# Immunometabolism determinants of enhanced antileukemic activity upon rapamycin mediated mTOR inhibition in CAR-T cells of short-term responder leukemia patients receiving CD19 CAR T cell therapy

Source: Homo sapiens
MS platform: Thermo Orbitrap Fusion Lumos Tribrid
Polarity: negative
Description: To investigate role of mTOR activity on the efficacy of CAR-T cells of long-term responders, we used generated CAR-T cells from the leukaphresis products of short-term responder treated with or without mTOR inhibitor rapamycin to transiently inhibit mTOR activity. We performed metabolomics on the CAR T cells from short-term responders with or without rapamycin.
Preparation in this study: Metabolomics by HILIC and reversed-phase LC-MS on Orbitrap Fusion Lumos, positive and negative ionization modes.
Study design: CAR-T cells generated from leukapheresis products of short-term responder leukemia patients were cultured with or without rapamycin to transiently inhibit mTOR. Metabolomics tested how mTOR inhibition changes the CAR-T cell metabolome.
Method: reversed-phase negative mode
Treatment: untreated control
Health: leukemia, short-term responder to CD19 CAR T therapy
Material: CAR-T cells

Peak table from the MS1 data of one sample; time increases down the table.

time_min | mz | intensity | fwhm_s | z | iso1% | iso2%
0.08 | 551.7264 | 1.5e5 | 4 | - | - | -
0.08 | 152.9046 | 1.4e5 | 10 | - | - | -
0.08 | 296.8194 | 1.1e5 | 7 | - | - | -
0.08 | 398.7602 | 1.1e5 | 8 | - | - | -
0.08 | 766.6416 | 1.0e5 | 6 | 1 | 74 | -
0.08 | 385.8448 | 1.0e5 | 7 | - | - | -
0.08 | 708.6568 | 1.0e5 | 6 | - | - | -
0.08 | 201.9324 | 8.2e4 | 11 | - | - | -
0.08 | 333.8590 | 8.0e4 | 6 | - | - | -
0.08 | 840.5661 | 7.9e4 | 6 | - | - | -
0.08 | 348.8950 | 7.3e4 | 8 | - | - | -
0.08 | 490.7605 | 7.2e4 | 7 | - | - | -
0.08 | 690.6944 | 7.1e4 | 7 | - | - | -
0.08 | 611.6629 | 6.9e4 | 5 | - | - | -
0.08 | 780.5871 | 6.9e4 | 4 | - | - | -
0.09 | 472.7607 | 3.4e5 | 9 | 1 | 20 | 49
0.09 | 466.8166 | 2.2e5 | 10 | - | - | -
0.09 | 544.6906 | 1.9e5 | 7 | 1 | 20 | 45
0.09 | 324.8349 | 1.6e5 | 12 | - | - | -
0.09 | 621.7110 | 1.5e5 | 6 | - | - | -
0.09 | 475.7802 | 1.4e5 | 6 | - | - | -
0.09 | 353.8492 | 1.2e5 | 8 | - | - | -
0.09 | 654.6786 | 1.1e5 | 7 | 1 | 29 | 43
0.09 | 560.6845 | 1.1e5 | 5 | - | - | -
0.09 | 690.6206 | 9.6e4 | 7 | - | - | -
0.09 | 143.9391 | 8.9e4 | 10 | - | - | -
0.10 | 408.8231 | 1.8e5 | 13 | - | - | -
0.10 | 618.7645 | 1.5e5 | 10 | - | - | -
0.10 | 562.7266 | 1.3e5 | 7 | 1 | 32 | 43
0.10 | 146.9315 | 8.8e4 | 54 | - | - | -
0.10 | 242.8999 | 7.4e4 | 9 | - | - | -
0.10 | 414.8017 | 7.3e4 | 9 | - | - | -
0.10 | 470.7652 | 7.1e4 | 9 | - | - | -
0.10 | 403.8499 | 6.8e4 | 13 | - | - | -
0.11 | 106.9437 | 2.3e5 | 18 | - | - | -
0.11 | 298.8352 | 1.9e5 | 11 | - | - | -
0.11 | 472.8338 | 1.7e5 | 16 | - | - | -
0.11 | 402.8512 | 7.9e4 | 12 | - | - | -
0.11 | 336.8779 | 7.5e4 | 10 | - | - | -
0.11 | 121.9511 | 7.0e4 | 12 | - | - | -
0.12 | 146.9236 | 4.0e5 | 54 | - | - | -
0.12 | 344.8666 | 3.5e5 | 19 | - | - | -
0.12 | 320.8866 | 2.1e5 | 21 | - | - | -
0.12 | 194.9243 | 2.0e5 | 55 | - | - | -
0.12 | 362.7839 | 1.4e5 | 11 | - | - | -
0.12 | 654.6451 | 1.3e5 | 8 | - | - | -
0.13 | 436.7845 | 1.1e5 | 11 | - | - | -
0.14 | 325.8334 | 1.4e5 | 14 | - | - | -
0.14 | 102.9336 | 1.3e5 | 34 | - | - | -
0.15 | 599.7172 | 6.5e5 | 14 | 1 | 20 | -
0.15 | 207.9188 | 1.4e5 | 18 | - | - | -
0.15 | 598.7203 | 1.1e5 | 14 | - | - | -
0.16 | 136.9098 | 5.2e5 | 18 | - | - | -
0.16 | 406.8471 | 1.2e5 | 16 | - | - | -
0.17 | 258.9158 | 5.5e5 | 21 | - | - | -
0.17 | 597.7218 | 1.6e5 | 13 | - | - | -
0.17 | 316.8014 | 8.2e4 | 9 | - | - | -
0.17 | 566.7207 | 7.0e4 | 18 | - | - | -
0.18 | 182.8967 | 3.3e5 | 17 | - | - | -
0.18 | 601.7179 | 2.2e5 | 16 | 1 | 24 | 39
0.18 | 451.7913 | 2.2e5 | 16 | - | - | -
0.18 | 148.9188 | 1.7e5 | 54 | - | - | -
0.18 | 582.7148 | 1.1e5 | 14 | - | - | -
0.18 | 716.6446 | 9.1e4 | 13 | 1 | 36 | -
0.19 | 290.8538 | 4.8e5 | 29 | 1 | 15 | -
0.19 | 466.7945 | 2.7e5 | 18 | - | - | -
0.19 | 494.7899 | 1.9e5 | 18 | 1 | 27 | -
0.19 | 138.9069 | 1.8e5 | 16 | - | - | -
0.19 | 656.7153 | 1.5e5 | 18 | - | - | -
0.19 | 304.9091 | 9.9e4 | 17 | - | - | -
0.19 | 457.7630 | 7.5e4 | 19 | - | - | -
0.20 | 521.7737 | 4.6e5 | 16 | 1 | 16 | -
0.20 | 667.7048 | 1.9e5 | 15 | 1 | 25 | 43
0.20 | 454.7895 | 1.9e5 | 19 | - | - | -
0.20 | 420.7896 | 1.6e5 | 16 | - | - | -
0.20 | 570.7141 | 1.3e5 | 19 | - | - | -
0.20 | 531.7634 | 7.8e4 | 13 | - | - | -
0.21 | 443.7578 | 1.2e5 | 14 | - | - | -
0.21 | 611.7176 | 8.2e4 | 20 | - | - | -
0.22 | 126.8810 | 1.1e5 | 17 | - | - | -
0.22 | 172.8679 | 1.1e5 | 13 | - | - | -
0.22 | 445.7563 | 7.0e4 | 17 | - | - | -
0.23 | 170.8709 | 1.7e5 | 17 | - | - | -
0.23 | 326.9035 | 9.9e4 | 27 | - | - | -
0.24 | 132.8679 | 6.6e5 | 15 | - | - | -
0.24 | 134.8654 | 6.6e5 | 13 | - | - | -
0.24 | 305.8609 | 4.3e5 | 24 | - | - | -
0.24 | 455.7871 | 3.3e5 | 22 | - | - | -
0.24 | 297.8274 | 2.3e5 | 26 | - | - | -
0.24 | 452.7902 | 1.5e5 | 18 | - | - | -
0.24 | 457.7835 | 1.1e5 | 29 | 1 | 23 | 28
0.24 | 519.7784 | 9.6e4 | 18 | - | - | -
0.24 | 128.8781 | 7.2e4 | 17 | - | - | -
0.24 | 537.7168 | 7.0e4 | 26 | - | - | -
0.26 | 136.8629 | 2.1e5 | 14 | - | - | -
0.26 | 496.7887 | 1.9e5 | 26 | - | - | -
0.26 | 263.8660 | 1.5e5 | 23 | - | - | -
0.26 | 299.8252 | 7.5e4 | 28 | - | - | -
0.29 | 192.9287 | 4.4e5 | 55 | - | - | -
0.29 | 644.7149 | 1.2e5 | 18 | 1 | 25 | -
0.30 | 375.8434 | 4.2e5 | 29 | - | - | -
0.30 | 511.7920 | 1.4e5 | 19 | - | - | -
0.30 | 246.8638 | 1.2e5 | 29 | - | - | -
0.30 | 357.8383 | 8.8e4 | 23 | - | - | -
0.31 | 306.8593 | 1.7e5 | 45 | - | - | -
0.31 | 160.8928 | 9.2e4 | 52 | - | - | -
0.31 | 188.8878 | 7.6e4 | 50 | - | - | -
0.32 | 615.7118 | 1.3e5 | 31 | - | - | -
0.33 | 385.8332 | 1.8e5 | 26 | - | - | -
0.33 | 144.9919 | 9.7e4 | 54 | - | - | -
0.34 | 469.7811 | 4.6e5 | 44 | - | - | -
0.34 | 206.9727 | 1.9e5 | 39 | - | - | -
0.34 | 348.8596 | 1.5e5 | 37 | - | - | -
0.34 | 499.7859 | 1.4e5 | 26 | - | - | -
0.34 | 190.8886 | 1.2e5 | 50 | - | - | -
0.34 | 523.7743 | 1.1e5 | 28 | - | - | -
0.34 | 461.7944 | 9.4e4 | 29 | - | - | -
0.34 | 441.7865 | 8.9e4 | 42 | - | - | -
0.34 | 465.7872 | 8.1e4 | 18 | - | - | -
0.34 | 443.8311 | 7.2e4 | 33 | - | - | -
0.35 | 180.9735 | 3.0e5 | 43 | - | - | -
0.35 | 178.9779 | 1.5e5 | 39 | - | - | -
0.35 | 294.8307 | 1.2e5 | 31 | - | - | -
0.35 | 156.8949 | 7.7e4 | 50 | - | - | -
0.35 | 379.7863 | 6.8e4 | 23 | - | - | -
0.35 | 187.8889 | 6.8e4 | 49 | - | - | -
0.36 | 566.7714 | 1.3e5 | 29 | - | - | -
0.37 | 407.7815 | 3.2e5 | 30 | - | - | -
0.37 | 424.1144 | 1.2e5 | 24 | - | - | -
0.37 | 434.1430 | 1.1e5 | 29 | - | - | -
0.37 | 467.7861 | 9.0e4 | 41 | - | - | -
0.38 | 660.7094 | 1.2e5 | 38 | 1 | 24 | -
0.38 | 358.8410 | 9.7e4 | 28 | - | - | -
0.38 | 159.8939 | 8.1e4 | 52 | - | - | -
0.39 | 135.9020 | 3.7e5 | 40 | - | - | -
0.39 | 274.8587 | 1.4e5 | 40 | - | - | -
0.39 | 257.8565 | 9.2e4 | 41 | - | - | -
0.39 | 395.7807 | 9.0e4 | 43 | - | - | -
0.39 | 475.7686 | 8.9e4 | 29 | - | - | -
0.39 | 492.7711 | 8.2e4 | 32 | - | - | -
0.40 | 197.9024 | 3.8e5 | 40 | - | - | -
0.40 | 223.9020 | 1.1e5 | 40 | - | - | -
0.40 | 217.8608 | 7.1e4 | 49 | - | - | -
0.41 | 162.8935 | 1.3e5 | 53 | - | - | -
0.43 | 118.9268 | 2.5e5 | 17 | - | - | -
0.45 | 137.8991 | 1.3e5 | 39 | - | - | -
0.46 | 227.8945 | 5.5e5 | 40 | - | - | -
0.46 | 199.8991 | 1.5e5 | 39 | - | - | -
0.46 | 127.8703 | 9.4e4 | 36 | - | - | -
0.47 | 241.8920 | 1.4e5 | 45 | - | - | -
0.48 | 316.7787 | 8.8e4 | 32 | - | - | -
0.49 | 233.9309 | 7.2e5 | 44 | - | - | -
0.49 | 500.7843 | 3.1e5 | 41 | - | - | -
0.49 | 497.7879 | 8.3e4 | 37 | - | - | -
0.50 | 236.9287 | 5.5e5 | 44 | - | - | -
0.50 | 235.9402 | 8.6e4 | 40 | - | - | -
0.50 | 252.9162 | 8.2e4 | 38 | - | - | -
0.51 | 116.9326 | 7.2e4 | 22 | - | - | -
0.54 | 308.8573 | 1.0e5 | 29 | - | - | -
0.56 | 216.8536 | 2.8e5 | 40 | - | - | -
0.56 | 208.9344 | 1.0e5 | 29 | - | - | -
0.57 | 179.9363 | 1.6e5 | 49 | - | - | -
0.57 | 502.7802 | 1.1e5 | 39 | - | - | -
0.58 | 118.9268 | 2.9e5 | 24 | - | - | -
0.58 | 262.8512 | 1.8e5 | 38 | 1 | 13 | -
0.58 | 174.9263 | 1.2e5 | 32 | - | - | -
0.58 | 147.9469 | 9.7e4 | 32 | - | - | -
0.58 | 275.8796 | 9.4e4 | 43 | - | - | -
0.58 | 247.9624 | 7.2e4 | 42 | - | - | -
0.59 | 101.9412 | 3.5e5 | 39 | - | - | -
0.59 | 209.9268 | 2.8e5 | 45 | - | - | -
0.59 | 205.9358 | 2.2e5 | 44 | - | - | -
0.59 | 259.8559 | 1.6e5 | 37 | - | - | -
0.59 | 218.8535 | 1.1e5 | 43 | - | - | -
0.60 | 237.9303 | 2.0e5 | 44 | - | - | -
0.62 | 217.8655 | 4.0e5 | 37 | 1 | 6 | 17
0.62 | 125.8732 | 1.6e5 | 36 | - | - | -
0.62 | 287.7758 | 8.5e4 | 34 | - | - | -
0.64 | 116.9333 | 7.5e4 | 28 | - | - | -
0.65 | 350.8584 | 2.9e5 | 40 | - | - | -
0.68 | 378.7784 | 3.8e5 | 35 | - | - | -
0.69 | 239.9029 | 7.4e5 | 45 | - | - | -
0.69 | 215.8684 | 6.2e5 | 37 | - | - | -
0.69 | 309.8566 | 5.0e5 | 43 | 1 | 6 | 39
0.69 | 114.9342 | 4.7e5 | 44 | - | - | -
0.69 | 356.8305 | 2.9e5 | 37 | - | - | -
0.69 | 143.9356 | 1.4e5 | 45 | - | - | -
0.69 | 196.9411 | 1.3e5 | 54 | - | - | -
0.69 | 130.9365 | 1.0e5 | 32 | - | - | -
0.69 | 537.7685 | 9.7e4 | 35 | 1 | 21 | -
0.69 | 174.8640 | 9.5e4 | 45 | - | - | -
0.69 | 200.9332 | 9.1e4 | 53 | - | - | -
0.69 | 463.7682 | 7.1e4 | 32 | - | - | -
0.70 | 257.9135 | 2.6e5 | 44 | - | - | -
0.70 | 163.9414 | 1.3e5 | 44 | - | - | -
0.70 | 278.8531 | 1.3e5 | 40 | - | - | -
0.70 | 324.8588 | 1.2e5 | 39 | - | - | -
0.70 | 118.9327 | 9.1e4 | 43 | - | - | -
0.70 | 157.8631 | 9.0e4 | 37 | - | - | -
0.71 | 377.8439 | 1.2e5 | 41 | - | - | -
